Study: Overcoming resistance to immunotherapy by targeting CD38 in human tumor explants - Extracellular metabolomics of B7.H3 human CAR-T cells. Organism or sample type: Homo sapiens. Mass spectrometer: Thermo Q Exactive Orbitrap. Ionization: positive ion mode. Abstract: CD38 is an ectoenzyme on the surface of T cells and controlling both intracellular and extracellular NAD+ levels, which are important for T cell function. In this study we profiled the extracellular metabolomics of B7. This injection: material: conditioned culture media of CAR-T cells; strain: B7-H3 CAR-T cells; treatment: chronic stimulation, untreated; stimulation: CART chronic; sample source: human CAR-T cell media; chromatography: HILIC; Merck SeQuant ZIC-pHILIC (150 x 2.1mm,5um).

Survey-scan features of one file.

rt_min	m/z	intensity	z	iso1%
2.17	260.113	4.7e5	-	-
2.17	405.141	4.1e5	-	-
2.17	303.145	3.7e5	-	-
2.17	239.175	3.6e5	-	-
2.19	190.119	3.8e6	-	-
2.19	190.098	3.5e6	1	17
2.19	508.176	2.7e6	1	29
2.19	490.287	1.7e6	-	-
2.19	233.124	1.4e6	-	-
2.19	225.123	1.3e6	-	-
2.19	251.103	1.1e6	-	-
2.19	534.313	1.0e6	-	-
2.19	339.156	8.2e5	-	-
2.19	302.233	8.2e5	-	-
2.19	207.124	7.3e5	-	-
2.19	226.071	7.2e5	-	-
2.19	222.124	6.9e5	-	-
2.19	154.123	5.6e5	-	-
2.19	255.159	5.5e5	-	-
2.19	273.135	5.4e5	-	-
2.19	260.103	4.1e5	-	-
2.19	448.306	4.1e5	-	-
2.19	235.144	4.1e5	-	-
2.19	265.155	4.0e5	-	-
2.19	307.129	3.6e5	-	-
2.19	255.134	3.6e5	-	-
2.21	325.103	3.9e6	1	15
2.21	281.096	3.6e6	-	-
2.21	245.222	3.5e6	-	-
2.21	466.201	3.4e6	1	21
2.21	402.234	3.3e6	1	18
2.21	325.122	3.3e6	1	20
2.21	249.124	3.2e6	-	-
2.21	545.208	3.1e6	1	31
2.21	446.260	3.1e6	-	-
2.21	227.103	3.0e6	-	-
2.21	170.118	3.0e6	-	-
2.21	231.113	2.9e6	1	13
2.21	153.102	2.9e6	-	-
2.21	274.107	2.8e6	-	-
2.21	475.220	1.9e6	-	-
2.21	193.098	1.9e6	-	-
2.21	174.149	1.8e6	-	-
2.21	151.087	1.6e6	-	-
2.21	288.217	1.5e6	-	-
2.21	466.317	1.4e6	-	-
2.21	305.157	1.4e6	-	-
2.21	261.131	1.2e6	-	-
2.21	262.151	1.1e6	-	-
2.21	229.155	1.1e6	-	-
2.21	320.124	1.1e6	-	-
2.21	162.076	1.0e6	-	-
2.21	296.124	1.0e6	-	-
2.21	566.137	9.9e5	-	-
2.21	163.076	9.4e5	-	-
2.21	243.099	9.2e5	-	-
2.21	162.092	8.9e5	-	-
2.21	291.134	8.5e5	-	-
2.21	237.160	8.3e5	-	-
2.21	390.089	7.6e5	-	-
2.21	278.114	7.4e5	-	-
2.21	204.102	7.4e5	-	-
2.21	265.130	7.3e5	-	-
2.21	220.043	7.3e5	-	-
2.21	152.107	7.0e5	-	-
2.21	253.071	6.9e5	-	-
2.21	281.186	6.8e5	-	-
2.21	341.171	6.6e5	-	-
2.21	266.150	6.2e5	-	-
2.21	315.134	6.1e5	-	-
2.21	333.156	6.1e5	-	-
2.21	142.123	6.0e5	-	-
2.21	500.186	6.0e5	-	-
2.21	261.122	6.0e5	-	-
2.21	249.087	5.8e5	-	-
2.21	299.149	5.7e5	-	-
2.21	140.107	5.4e5	-	-
2.21	184.170	5.0e5	-	-
2.21	310.213	4.8e5	-	-
2.21	297.145	4.7e5	-	-
2.21	135.081	4.6e5	-	-
2.21	218.093	4.5e5	-	-
2.21	275.139	4.5e5	-	-
2.21	262.119	4.3e5	-	-
2.21	279.134	3.9e5	-	-
2.21	233.092	3.8e5	-	-
2.21	191.082	3.6e5	-	-
2.23	202.087	3.9e6	-	-
2.23	98.071	3.5e6	-	-
2.23	140.082	2.1e6	-	-
2.23	137.082	1.8e6	-	-
2.23	101.071	1.8e6	-	-
2.23	151.098	1.3e6	-	-
2.23	154.098	1.2e6	-	-
2.23	110.071	1.2e6	-	-
2.23	97.076	1.2e6	-	-
2.23	136.087	1.1e6	-	-
2.23	123.067	9.2e5	-	-
2.23	187.144	8.7e5	-	-
2.23	274.201	8.5e5	-	-
